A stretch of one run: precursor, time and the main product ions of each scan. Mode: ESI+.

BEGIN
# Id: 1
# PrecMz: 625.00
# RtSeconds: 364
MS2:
114.0916 (125)
149.0237 (111)
152.0623 (83)
153.0693 (107)
165.0696 (56)
168.0932 (65)
189.0905 (63)
193.1009 (56)
196.0888 (177)
207.0660 (60)
211.1121 (999)
212.1154 (163)
229.1231 (91)
254.1913 (105)
313.1810 (76)
337.1773 (179)
338.2092 (125)
340.2272 (433)
341.2331 (114)
353.1733 (68)
361.2397 (90)
376.2634 (148)
389.2508 (333)
390.2534 (60)
412.2842 (418)
413.2882 (106)
601.1889 (681)
602.1929 (198)
END

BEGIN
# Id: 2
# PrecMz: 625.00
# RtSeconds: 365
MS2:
112.1127 (48)
114.0917 (124)
149.0239 (77)
152.0622 (84)
153.0691 (99)
165.0706 (52)
168.0926 (62)
189.0906 (67)
196.0891 (178)
207.0661 (50)
211.1121 (999)
212.1153 (157)
229.1231 (84)
254.1909 (78)
313.1809 (67)
337.1785 (201)
338.2113 (49)
340.2274 (529)
341.2327 (145)
353.1730 (68)
361.2402 (93)
376.2640 (150)
389.2513 (273)
390.2544 (50)
412.2850 (512)
413.2881 (138)
601.1897 (308)
602.1930 (88)
END

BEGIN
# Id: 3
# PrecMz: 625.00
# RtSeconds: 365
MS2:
114.0919 (104)
149.0238 (55)
152.0627 (85)
153.0696 (90)
165.0697 (49)
168.0922 (55)
189.0912 (75)
193.1005 (48)
196.0890 (161)
211.1123 (999)
212.1156 (165)
222.1282 (45)
229.1226 (90)
254.1913 (53)
279.1683 (58)
313.1801 (59)
337.1784 (223)
338.1848 (47)
340.2276 (461)
341.2326 (126)
353.1732 (67)
361.2391 (65)
376.2637 (148)
389.2511 (234)
394.2744 (57)
412.2847 (706)
413.2887 (194)
601.1891 (112)
END

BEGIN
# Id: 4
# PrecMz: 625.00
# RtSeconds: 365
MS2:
114.0917 (101)
149.0237 (56)
152.0618 (81)
153.0694 (95)
165.0706 (52)
168.0929 (65)
189.0898 (85)
193.0996 (51)
196.0887 (166)
211.1120 (999)
212.1153 (164)
222.1280 (51)
229.1230 (105)
252.1758 (45)
285.1851 (45)
313.1809 (54)
337.1779 (243)
338.1826 (47)
340.2276 (291)
341.2332 (76)
353.1742 (62)
376.2636 (94)
389.2506 (181)
394.2732 (76)
409.2461 (50)
410.2348 (78)
412.2847 (884)
413.2876 (238)
END

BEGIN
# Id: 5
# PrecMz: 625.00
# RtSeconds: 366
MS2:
114.0916 (91)
149.0236 (59)
152.0621 (78)
153.0695 (91)
165.0709 (51)
168.0930 (60)
189.0908 (84)
193.0998 (50)
196.0889 (169)
211.1119 (999)
212.1148 (163)
222.1279 (53)
229.1228 (101)
285.1851 (45)
313.1812 (56)
337.1780 (259)
338.1824 (55)
340.2277 (142)
341.2346 (44)
353.1730 (46)
376.2629 (47)
389.2502 (113)
394.2738 (78)
409.2477 (104)
410.2361 (124)
412.2844 (990)
413.2877 (270)
414.2919 (46)
END

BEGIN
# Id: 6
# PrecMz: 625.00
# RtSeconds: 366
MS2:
114.0916 (92)
149.0235 (65)
152.0621 (79)
153.0695 (95)
165.0710 (50)
168.0925 (56)
187.0010 (44)
189.0908 (81)
193.0981 (45)
196.0890 (163)
207.0666 (45)
211.1120 (999)
212.1155 (161)
222.1281 (41)
229.1228 (107)
310.1800 (44)
313.1818 (51)
337.1778 (255)
338.1826 (53)
340.2281 (64)
389.2500 (84)
394.2739 (70)
409.2478 (176)
410.2379 (147)
412.2846 (905)
413.2878 (241)
414.2924 (44)
441.2098 (52)
END

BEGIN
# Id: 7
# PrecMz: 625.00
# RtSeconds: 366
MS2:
114.0918 (103)
149.0239 (67)
152.0622 (77)
153.0695 (93)
165.0703 (45)
168.0930 (60)
187.0008 (45)
189.0911 (62)
193.0966 (51)
196.0885 (155)
207.0660 (45)
211.1120 (999)
212.1153 (168)
229.1234 (107)
279.1714 (42)
310.1805 (54)
313.1813 (54)
337.1776 (244)
338.1819 (48)
369.1677 (74)
389.2497 (70)
394.2740 (51)
409.2483 (242)
410.2412 (144)
412.2848 (695)
413.2878 (184)
441.2099 (70)
619.4412 (94)
END

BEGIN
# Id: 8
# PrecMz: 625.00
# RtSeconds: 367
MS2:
112.1133 (55)
114.0918 (135)
149.0238 (62)
152.0620 (83)
153.0702 (96)
165.0703 (55)
168.0934 (62)
189.0906 (62)
196.0887 (156)
207.0661 (52)
211.1118 (999)
212.1156 (159)
229.1229 (104)
256.2075 (48)
310.1790 (63)
313.1814 (69)
315.1956 (52)
337.1782 (242)
369.1674 (209)
389.2494 (57)
409.2484 (281)
410.2429 (124)
412.2849 (483)
413.2882 (129)
416.3166 (46)
441.2100 (78)
619.4399 (175)
620.4429 (58)
END

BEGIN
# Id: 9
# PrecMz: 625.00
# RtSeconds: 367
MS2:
112.1120 (68)
114.0915 (182)
149.0240 (75)
152.0624 (84)
153.0695 (88)
189.0900 (76)
196.0892 (156)
211.1116 (999)
212.1152 (160)
229.1226 (92)
265.1578 (67)
279.1691 (72)
283.1694 (69)
310.1798 (72)
313.1804 (83)
336.1946 (72)
337.1785 (231)
365.1939 (68)
369.1672 (513)
370.1711 (109)
409.2478 (280)
410.2454 (106)
412.2844 (296)
413.2873 (79)
506.3563 (110)
607.3282 (96)
619.4399 (239)
620.4427 (79)
END

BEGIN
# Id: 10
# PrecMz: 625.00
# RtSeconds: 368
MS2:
112.1124 (96)
114.0916 (245)
152.0622 (108)
153.0689 (95)
189.0903 (109)
196.0886 (141)
211.1116 (999)
212.1153 (162)
241.0863 (111)
252.1742 (99)
265.1572 (113)
267.1739 (113)
283.1691 (142)
313.1800 (119)
315.1949 (88)
336.1945 (90)
337.1787 (201)
369.1671 (964)
370.1708 (194)
387.2339 (103)
395.1970 (107)
396.2544 (89)
409.2466 (241)
412.2841 (186)
506.3558 (348)
563.3020 (91)
607.3289 (197)
619.4398 (275)
END

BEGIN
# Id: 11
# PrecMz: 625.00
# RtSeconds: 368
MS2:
112.1123 (103)
114.0916 (255)
152.0624 (107)
189.0910 (116)
196.0885 (123)
211.1117 (841)
212.1159 (139)
241.0864 (145)
252.1735 (104)
256.2097 (113)
265.1571 (121)
267.1749 (114)
283.1696 (153)
313.1808 (132)
337.1791 (164)
368.2219 (178)
369.1676 (999)
370.1709 (195)
387.2345 (119)
395.1961 (116)
396.2530 (134)
409.2486 (138)
506.3565 (505)
507.3600 (135)
530.2981 (108)
563.3032 (103)
607.3288 (208)
619.4399 (161)
END

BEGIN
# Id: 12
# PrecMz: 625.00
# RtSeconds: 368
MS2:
112.1127 (129)
114.0921 (350)
152.0629 (129)
189.0911 (124)
211.1123 (999)
212.1148 (162)
241.0863 (184)
252.1742 (122)
254.1917 (130)
265.1569 (123)
283.1695 (141)
313.1800 (195)
328.1916 (256)
335.1785 (132)
337.1780 (193)
365.1943 (118)
368.2222 (785)
369.1674 (978)
369.2247 (218)
370.1720 (176)
387.2356 (167)
395.1954 (158)
396.2542 (175)
506.3564 (620)
507.3584 (157)
530.2960 (150)
563.3018 (130)
607.3286 (197)
END

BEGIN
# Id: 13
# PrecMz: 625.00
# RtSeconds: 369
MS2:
112.1122 (76)
114.0918 (212)
152.0618 (75)
196.0888 (85)
211.1120 (589)
212.1152 (92)
241.0865 (78)
254.1907 (95)
256.2084 (70)
279.1732 (68)
282.2426 (76)
301.1839 (98)
313.1761 (135)
328.1910 (338)
329.1926 (83)
337.1778 (124)
338.2097 (99)
350.2105 (106)
355.1523 (68)
365.1928 (69)
368.2220 (999)
369.1670 (314)
369.2250 (253)
387.2349 (88)
395.1950 (77)
506.3556 (266)
507.3593 (73)
607.3279 (106)
END

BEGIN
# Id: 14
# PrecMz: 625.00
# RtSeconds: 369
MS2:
114.0916 (157)
196.0898 (71)
211.1121 (478)
212.1151 (83)
254.1916 (75)
268.1714 (60)
279.1715 (61)
282.2429 (78)
285.1747 (57)
301.1819 (115)
306.2226 (61)
313.1766 (113)
328.1909 (374)
329.1929 (86)
335.1821 (62)
337.1766 (97)
338.2110 (99)
343.1523 (97)
350.2113 (199)
351.2142 (59)
365.1934 (62)
368.2221 (999)
369.1672 (103)
369.2255 (254)
387.2356 (72)
506.3567 (107)
607.3300 (75)
619.4396 (94)
END

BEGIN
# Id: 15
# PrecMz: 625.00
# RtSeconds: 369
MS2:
114.0919 (172)
153.0691 (62)
196.0890 (75)
203.1044 (74)
211.1121 (598)
212.1145 (86)
254.1911 (72)
268.1704 (61)
279.1711 (63)
282.2435 (71)
301.1810 (151)
306.2217 (62)
313.1748 (111)
328.1906 (408)
329.1910 (106)
335.1825 (69)
337.1772 (100)
338.2110 (108)
343.1516 (132)
350.2109 (416)
351.2134 (114)
365.1932 (70)
368.2219 (999)
369.2251 (246)
387.2355 (75)
607.3300 (84)
619.4399 (199)
620.4432 (62)
END

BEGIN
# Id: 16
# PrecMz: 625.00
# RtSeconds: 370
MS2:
112.1121 (83)
114.0916 (225)
152.0622 (91)
153.0691 (96)
196.0894 (111)
203.1047 (95)
211.1122 (999)
212.1154 (159)
254.1919 (98)
301.1817 (198)
313.1762 (153)
328.1909 (436)
329.1888 (143)
335.1838 (100)
337.1791 (141)
338.2117 (83)
343.1512 (186)
350.2117 (834)
351.2148 (213)
365.1938 (89)
368.2223 (878)
369.2257 (235)
379.2756 (108)
387.2347 (91)
437.2768 (173)
607.3287 (107)
619.4399 (408)
620.4436 (142)
END

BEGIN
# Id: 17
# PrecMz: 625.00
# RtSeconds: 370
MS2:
114.0916 (195)
152.0624 (82)
153.0698 (81)
196.0895 (115)
211.1121 (999)
212.1155 (161)
254.1913 (84)
279.1649 (103)
301.1816 (159)
313.1789 (122)
328.1909 (233)
329.1826 (107)
335.1837 (82)
337.1782 (133)
343.1529 (115)
350.2118 (735)
351.2139 (190)
352.2259 (82)
365.1935 (98)
368.2223 (400)
369.2253 (106)
379.2742 (78)
387.2351 (79)
396.2564 (85)
437.2777 (282)
607.3300 (78)
619.4404 (438)
620.4430 (136)
END

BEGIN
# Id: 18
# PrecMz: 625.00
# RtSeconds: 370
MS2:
114.0918 (206)
152.0629 (92)
153.0694 (77)
196.0893 (113)
211.1122 (999)
212.1156 (154)
254.1919 (82)
279.1595 (73)
299.1652 (91)
301.1829 (124)
313.1799 (114)
328.1905 (101)
329.1762 (105)
335.1836 (85)
337.1780 (127)
350.2116 (544)
351.2144 (137)
352.2263 (79)
365.1933 (96)
368.2224 (173)
396.2538 (96)
433.2769 (78)
437.2785 (400)
438.2827 (97)
495.3208 (89)
607.3286 (72)
619.4401 (389)
620.4432 (125)
END

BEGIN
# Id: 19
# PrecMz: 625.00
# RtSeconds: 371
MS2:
114.0918 (209)
123.0811 (79)
152.0627 (100)
153.0684 (89)
196.0892 (112)
211.1122 (999)
212.1158 (165)
254.1915 (89)
279.1640 (126)
299.1654 (134)
301.1825 (110)
313.1801 (116)
327.1604 (81)
329.1760 (91)
337.1765 (129)
350.2119 (328)
351.2153 (93)
365.1931 (108)
374.2476 (87)
388.1949 (94)
396.2540 (106)
433.2771 (87)
437.2790 (419)
438.2837 (123)
495.3211 (175)
607.3293 (98)
619.4401 (286)
620.4443 (99)
END

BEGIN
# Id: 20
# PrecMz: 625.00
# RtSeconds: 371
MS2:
112.1127 (92)
114.0915 (226)
115.0550 (89)
152.0628 (104)
153.0691 (102)
196.0889 (131)
211.1120 (999)
212.1153 (167)
254.1917 (94)
258.2220 (89)
279.1638 (120)
299.1650 (163)
313.1804 (131)
327.1606 (88)
337.1761 (130)
350.2110 (160)
365.1949 (108)
369.1674 (244)
374.2479 (82)
388.1947 (88)
396.2530 (90)
433.2769 (98)
437.2789 (371)
438.2817 (95)
439.2610 (87)
495.3200 (223)
607.3290 (102)
619.4398 (168)
END

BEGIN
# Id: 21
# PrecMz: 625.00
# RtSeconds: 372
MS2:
91.0547 (91)
112.1126 (97)
114.0915 (241)
115.0549 (96)
152.0624 (123)
153.0691 (116)
165.0692 (91)
196.0895 (146)
211.1120 (999)
212.1154 (175)
249.1463 (94)
254.1911 (106)
258.2213 (91)
279.1653 (130)
285.1846 (96)
299.1656 (144)
313.1803 (147)
337.1783 (147)
365.1934 (93)
369.1670 (532)
370.1730 (105)
376.2640 (100)
377.2354 (104)
433.2774 (99)
437.2783 (273)
439.2587 (121)
495.3212 (210)
607.3309 (105)
END

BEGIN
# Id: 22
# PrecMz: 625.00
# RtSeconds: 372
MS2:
112.1127 (101)
114.0918 (247)
115.0548 (109)
128.0628 (104)
152.0620 (131)
153.0701 (132)
165.0714 (109)
196.0895 (145)
211.1120 (999)
212.1151 (153)
249.1467 (126)
279.1648 (114)
285.1855 (111)
294.1853 (109)
296.2011 (191)
313.1801 (151)
326.1757 (108)
329.1371 (155)
337.1778 (143)
361.2391 (112)
369.1677 (827)
370.1718 (158)
376.2629 (200)
377.2376 (124)
418.3315 (279)
437.2782 (221)
439.2577 (112)
495.3193 (119)
END

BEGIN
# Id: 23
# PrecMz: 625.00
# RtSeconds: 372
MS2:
91.0546 (112)
114.0917 (233)
115.0549 (125)
128.0625 (110)
152.0626 (156)
153.0700 (151)
195.1058 (208)
196.0893 (148)
211.1122 (999)
212.1150 (167)
249.1474 (169)
264.1745 (130)
279.1654 (116)
294.1855 (283)
296.2005 (330)
308.1999 (112)
313.1805 (159)
329.1377 (246)
337.1786 (150)
361.2401 (170)
369.1673 (907)
370.1710 (182)
376.2636 (304)
377.2342 (114)
418.3321 (769)
419.3353 (200)
437.2789 (196)
451.2938 (196)
END

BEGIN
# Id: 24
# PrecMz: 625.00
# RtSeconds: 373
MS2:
91.0545 (103)
112.1123 (102)
114.0917 (193)
152.0621 (123)
153.0697 (120)
165.0715 (112)
195.1046 (275)
211.1122 (836)
212.1150 (125)
249.1480 (163)
264.1744 (195)
294.1855 (440)
295.1886 (109)
296.2006 (335)
308.2006 (117)
313.1800 (122)
329.1368 (265)
337.1772 (136)
361.2394 (156)
369.1674 (576)
370.1711 (118)
376.2636 (341)
418.3316 (999)
419.3346 (260)
437.2187 (117)
437.2773 (110)
451.2951 (728)
452.2988 (223)
END

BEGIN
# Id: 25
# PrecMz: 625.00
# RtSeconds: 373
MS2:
112.1125 (49)
114.0917 (94)
128.0623 (47)
152.0624 (59)
153.0690 (59)
194.0975 (56)
195.1043 (163)
196.0924 (79)
211.1121 (419)
212.1147 (67)
249.1482 (84)
264.1742 (134)
279.1649 (50)
294.1851 (276)
295.1871 (69)
296.2002 (132)
313.1807 (60)
324.2320 (61)
329.1367 (137)
337.1783 (68)
361.2398 (59)
369.1671 (168)
376.2636 (165)
418.3315 (491)
419.3346 (123)
437.2177 (80)
451.2953 (999)
452.2983 (289)
END

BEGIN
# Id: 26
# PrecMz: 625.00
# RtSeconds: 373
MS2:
114.0915 (41)
195.1039 (72)
211.1120 (195)
264.1744 (63)
294.1854 (129)
324.2324 (339)
325.2354 (81)
329.1366 (65)
376.2640 (77)
418.3315 (164)
419.3346 (45)
437.2174 (44)
451.2954 (999)
452.2987 (304)
453.3007 (45)
END

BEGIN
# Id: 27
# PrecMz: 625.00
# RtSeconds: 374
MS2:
114.0915 (40)
195.1032 (46)
211.1117 (184)
264.1741 (45)
280.2056 (72)
294.1852 (97)
324.2323 (390)
325.2372 (92)
329.1366 (41)
376.2634 (61)
407.3051 (48)
418.3309 (74)
451.2951 (999)
452.2986 (287)
END

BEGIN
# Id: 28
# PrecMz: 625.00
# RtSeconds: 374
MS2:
211.1122 (65)
280.2065 (53)
309.2091 (46)
324.2323 (999)
325.2358 (217)
451.2960 (446)
452.2990 (138)
END

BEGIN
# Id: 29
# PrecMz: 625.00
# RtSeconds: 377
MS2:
114.0915 (60)
152.0622 (58)
152.1073 (84)
153.0697 (60)
196.0891 (68)
211.0752 (300)
211.0943 (86)
211.1122 (434)
212.0790 (53)
212.1156 (81)
229.1232 (42)
254.1902 (48)
282.2420 (40)
313.1807 (41)
324.2323 (999)
325.2358 (235)
337.1785 (86)
339.1571 (110)
352.2273 (63)
363.2184 (41)
412.2849 (185)
413.2883 (45)
437.2168 (201)
438.2188 (46)
END

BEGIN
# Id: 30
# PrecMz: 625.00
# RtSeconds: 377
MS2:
114.0918 (127)
147.0083 (104)
149.0240 (101)
152.0624 (143)
152.1073 (92)
153.0700 (137)
195.1046 (97)
196.0895 (156)
211.0753 (882)
211.0926 (196)
211.1122 (954)
212.0792 (148)
212.1153 (164)
229.1233 (89)
254.1906 (97)
261.1460 (91)
263.1664 (168)
278.1903 (116)
299.1661 (112)
312.1930 (113)
313.1812 (89)
324.2325 (999)
325.2358 (240)
337.1783 (178)
339.1571 (340)
352.2273 (237)
412.2845 (219)
437.2166 (348)
END

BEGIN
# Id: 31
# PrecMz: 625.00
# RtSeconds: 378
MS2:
114.0917 (120)
147.0078 (108)
149.0238 (104)
152.0624 (125)
153.0696 (123)
195.1043 (194)
196.0917 (168)
208.1123 (123)
211.0754 (839)
211.0939 (127)
211.1122 (999)
212.0788 (138)
212.1154 (168)
229.1230 (94)
263.1672 (404)
264.1706 (97)
278.1910 (290)
291.1565 (103)
299.1661 (110)
312.1946 (172)
313.1878 (101)
324.2329 (566)
325.2353 (126)
337.1786 (175)
339.1578 (310)
352.2276 (278)
412.2848 (111)
437.2173 (230)
END

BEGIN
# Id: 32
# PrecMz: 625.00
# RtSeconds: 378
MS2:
114.0916 (114)
149.0237 (98)
152.0623 (104)
153.0690 (118)
194.0972 (89)
195.1040 (278)
196.0921 (185)
207.1040 (100)
208.1124 (188)
211.0750 (525)
211.1121 (999)
212.1156 (169)
229.1227 (102)
248.1439 (90)
263.1672 (604)
264.1706 (141)
269.1783 (115)
278.1909 (427)
279.1912 (131)
291.1574 (125)
297.1746 (84)
312.1963 (390)
313.1926 (157)
324.2324 (363)
337.1786 (168)
339.1577 (197)
352.2273 (227)
437.2180 (119)
END

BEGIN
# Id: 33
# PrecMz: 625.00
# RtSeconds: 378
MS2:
114.0921 (99)
152.0620 (97)
153.0690 (105)
195.1042 (281)
196.0919 (184)
207.1042 (103)
208.1125 (183)
211.0748 (244)
211.1121 (985)
212.1157 (160)
229.1232 (105)
248.1435 (89)
254.1546 (231)
263.1673 (594)
264.1706 (147)
269.1781 (360)
270.1830 (111)
278.1910 (433)
279.1918 (118)
282.1495 (112)
283.1674 (125)
291.1576 (138)
297.1736 (245)
312.1963 (999)
313.1969 (291)
324.2327 (253)
337.1785 (157)
352.2277 (123)
END

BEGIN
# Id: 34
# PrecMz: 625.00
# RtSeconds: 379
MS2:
114.0917 (44)
152.0622 (41)
153.0687 (48)
195.1042 (99)
196.0909 (83)
208.1123 (63)
211.0739 (42)
211.1121 (486)
212.1152 (79)
229.1229 (53)
254.1546 (242)
255.1576 (52)
263.1671 (221)
264.1705 (49)
269.1781 (390)
270.1833 (125)
278.1909 (153)
279.1900 (49)
282.1498 (118)
283.1663 (91)
291.1572 (65)
297.1736 (245)
298.1769 (50)
312.1964 (999)
313.1986 (260)
324.2321 (92)
337.1780 (68)
END

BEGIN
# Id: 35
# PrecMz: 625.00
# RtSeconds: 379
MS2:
195.1043 (47)
196.0897 (57)
211.1122 (340)
212.1149 (55)
254.1547 (283)
255.1581 (57)
263.1671 (94)
269.1778 (450)
270.1829 (140)
278.1909 (69)
282.1493 (136)
283.1642 (74)
291.1571 (48)
297.1731 (275)
298.1765 (56)
312.1967 (999)
312.3752 (42)
313.1989 (279)
324.2329 (54)
337.1779 (47)
END

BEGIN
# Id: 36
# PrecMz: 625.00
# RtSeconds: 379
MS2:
196.0891 (42)
211.1122 (268)
212.1154 (44)
254.1548 (284)
255.1578 (51)
263.1665 (40)
269.1778 (448)
270.1833 (137)
282.1496 (137)
283.1629 (57)
297.1732 (273)
298.1769 (54)
312.1956 (999)
313.1992 (195)
410.2695 (63)
END

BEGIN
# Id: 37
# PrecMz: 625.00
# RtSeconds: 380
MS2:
211.1123 (178)
254.1547 (199)
269.1779 (319)
270.1831 (93)
282.1496 (97)
297.1732 (196)
312.1959 (999)
313.1992 (187)
410.2693 (176)
411.2729 (49)
END

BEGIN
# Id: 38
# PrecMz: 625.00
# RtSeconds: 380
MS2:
149.0235 (57)
211.1122 (241)
254.1549 (244)
255.1575 (43)
258.2230 (40)
269.1780 (377)
270.1837 (112)
282.1496 (118)
297.1731 (238)
298.1772 (44)
312.1965 (999)
313.1986 (226)
324.2334 (42)
364.2642 (68)
410.2695 (759)
411.2727 (213)
439.2334 (42)
557.2936 (55)
END

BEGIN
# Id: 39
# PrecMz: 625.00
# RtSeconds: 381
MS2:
121.0287 (59)
149.0237 (161)
207.0656 (53)
211.1122 (140)
254.1543 (94)
269.1778 (158)
270.1832 (44)
282.1494 (46)
297.1733 (96)
310.1805 (42)
312.1961 (444)
313.1971 (100)
364.2636 (92)
395.0737 (83)
410.2690 (999)
411.2723 (280)
412.2762 (41)
439.2319 (73)
END

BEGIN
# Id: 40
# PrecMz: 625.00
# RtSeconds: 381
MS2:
121.0287 (128)
149.0236 (348)
207.0657 (112)
211.1122 (101)
269.1778 (67)
297.1747 (43)
312.1961 (175)
313.1938 (47)
364.2632 (99)
395.0739 (308)
396.0774 (60)
410.2693 (999)
411.2722 (285)
412.2760 (40)
439.2318 (147)
END

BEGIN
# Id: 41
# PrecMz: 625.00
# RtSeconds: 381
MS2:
121.0289 (279)
149.0237 (701)
150.0275 (63)
207.0654 (219)
211.1120 (106)
278.1910 (50)
312.1957 (101)
355.0818 (45)
364.2638 (92)
395.0739 (823)
396.0774 (158)
410.2694 (999)
411.0387 (49)
411.2725 (272)
412.2759 (41)
439.2321 (248)
440.2355 (56)
END

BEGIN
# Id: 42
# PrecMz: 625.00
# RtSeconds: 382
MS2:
121.0287 (302)
149.0238 (779)
150.0272 (70)
151.0327 (57)
207.0656 (232)
211.1123 (97)
278.1907 (48)
312.1963 (48)
355.0816 (55)
364.2633 (49)
395.0737 (999)
395.2739 (41)
396.0772 (197)
410.2692 (534)
411.0386 (53)
411.2721 (152)
439.2320 (180)
END

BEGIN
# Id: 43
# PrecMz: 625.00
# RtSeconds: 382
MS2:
121.0287 (311)
149.0237 (799)
150.0272 (66)
151.0328 (108)
207.0657 (237)
211.1122 (98)
278.1910 (40)
355.0820 (58)
395.0739 (999)
396.0772 (191)
410.2689 (297)
411.0385 (60)
411.2716 (85)
439.2320 (124)
END

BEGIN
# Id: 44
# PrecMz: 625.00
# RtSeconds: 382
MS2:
65.0389 (40)
114.0920 (43)
121.0289 (341)
149.0236 (901)
150.0272 (77)
151.0327 (206)
207.0658 (285)
211.1121 (134)
233.1116 (44)
297.0407 (44)
355.0818 (60)
355.1524 (41)
395.0739 (999)
396.0772 (187)
410.2697 (213)
411.0393 (69)
411.2717 (60)
439.2321 (87)
END

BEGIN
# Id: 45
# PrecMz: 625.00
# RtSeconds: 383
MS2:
65.0390 (44)
114.0915 (70)
121.0287 (386)
149.0237 (999)
150.0274 (81)
151.0329 (356)
204.9808 (55)
207.0657 (310)
211.1121 (215)
233.1118 (83)
236.1441 (62)
254.1910 (49)
258.2219 (47)
270.2215 (42)
293.1725 (55)
297.0398 (43)
313.1800 (44)
324.2330 (45)
335.1824 (47)
355.0818 (56)
355.1516 (71)
395.0738 (908)
396.0771 (161)
410.2691 (170)
411.0391 (75)
411.2730 (46)
417.0563 (50)
439.2327 (50)
END

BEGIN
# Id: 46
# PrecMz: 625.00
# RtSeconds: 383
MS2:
112.1127 (84)
114.0919 (140)
121.0288 (379)
149.0236 (999)
150.0274 (85)
151.0330 (563)
207.0658 (320)
211.1122 (412)
222.1280 (77)
233.1119 (133)
236.1436 (142)
253.1162 (80)
254.1915 (85)
258.2231 (102)
266.1923 (89)
270.2217 (97)
293.1729 (130)
313.1809 (95)
324.2339 (76)
335.1780 (103)
355.1520 (113)
374.2475 (103)
395.0740 (619)
396.0775 (101)
410.2685 (190)
411.0405 (77)
417.0564 (70)
607.3270 (75)
END

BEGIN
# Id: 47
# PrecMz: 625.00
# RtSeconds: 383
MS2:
114.0916 (309)
121.0290 (364)
149.0236 (999)
151.0326 (789)
207.0661 (340)
211.1117 (912)
233.1126 (192)
236.1430 (428)
237.1456 (171)
247.1674 (173)
253.1148 (235)
254.1912 (215)
258.2215 (227)
266.1907 (175)
270.2215 (244)
293.1727 (276)
313.1801 (204)
324.2327 (174)
335.1760 (256)
353.1737 (197)
359.2232 (207)
365.1938 (183)
374.2477 (363)
387.2134 (175)
394.2380 (310)
395.0733 (304)
410.2680 (241)
455.2259 (265)
END

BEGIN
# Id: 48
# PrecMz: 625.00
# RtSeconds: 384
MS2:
112.1122 (189)
114.0916 (369)
149.0237 (536)
151.0332 (408)
207.0656 (235)
209.0954 (186)
211.1115 (999)
236.1437 (538)
237.1461 (211)
247.1667 (267)
253.1156 (277)
254.1911 (242)
258.2217 (246)
266.1934 (190)
270.2218 (286)
293.1712 (259)
313.1807 (212)
335.1695 (284)
353.1736 (240)
359.2240 (280)
365.1938 (247)
374.2476 (460)
385.1627 (202)
387.2138 (337)
394.2371 (486)
410.2682 (207)
441.2098 (435)
455.2250 (442)
END

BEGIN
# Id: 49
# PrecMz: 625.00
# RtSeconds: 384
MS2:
114.0917 (305)
123.0803 (169)
149.0240 (325)
207.0660 (186)
211.1114 (999)
236.1436 (524)
237.1458 (169)
247.1664 (292)
253.1160 (231)
254.1911 (220)
258.2226 (229)
266.1924 (165)
270.2218 (269)
272.2377 (204)
279.1582 (194)
293.1696 (243)
313.1798 (217)
353.1736 (337)
359.2234 (221)
365.1949 (307)
374.2474 (407)
385.1634 (205)
387.2128 (378)
394.2374 (469)
441.2095 (810)
442.2130 (165)
455.2251 (469)
493.1690 (264)
END

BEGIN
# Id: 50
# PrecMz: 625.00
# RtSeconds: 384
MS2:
114.0915 (248)
119.0859 (158)
123.0807 (156)
149.0237 (249)
207.0659 (186)
211.1117 (970)
236.1432 (400)
237.1451 (156)
247.1667 (239)
253.1159 (170)
254.1911 (187)
258.2222 (223)
270.2214 (220)
272.2375 (244)
279.1581 (191)
293.1710 (193)
313.1784 (211)
335.1774 (195)
351.1647 (257)
353.1731 (471)
365.1939 (279)
374.2476 (246)
387.2135 (322)
394.2371 (322)
441.2096 (999)
442.2137 (215)
455.2253 (328)
493.1699 (316)
END

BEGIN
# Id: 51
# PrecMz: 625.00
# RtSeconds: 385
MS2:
114.0915 (266)
149.0239 (214)
189.0894 (173)
211.1120 (999)
236.1431 (338)
247.1666 (200)
253.1191 (176)
254.1906 (172)
258.2225 (224)
265.1581 (174)
266.1917 (178)
270.2222 (227)
272.2378 (296)
279.1586 (174)
293.1703 (188)
313.1802 (221)
335.1779 (179)
351.1601 (236)
353.1726 (788)
365.1947 (226)
366.2418 (168)
387.2148 (268)
394.2375 (177)
423.2646 (201)
441.2096 (949)
442.2137 (197)
455.2260 (197)
493.1689 (304)
END

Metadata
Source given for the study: cover crops
Study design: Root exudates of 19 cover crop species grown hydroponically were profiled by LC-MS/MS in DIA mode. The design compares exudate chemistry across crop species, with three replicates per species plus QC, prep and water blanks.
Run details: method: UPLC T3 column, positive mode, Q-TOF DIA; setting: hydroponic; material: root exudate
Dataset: CoverCrop RootExudates LCMS/MS DIA
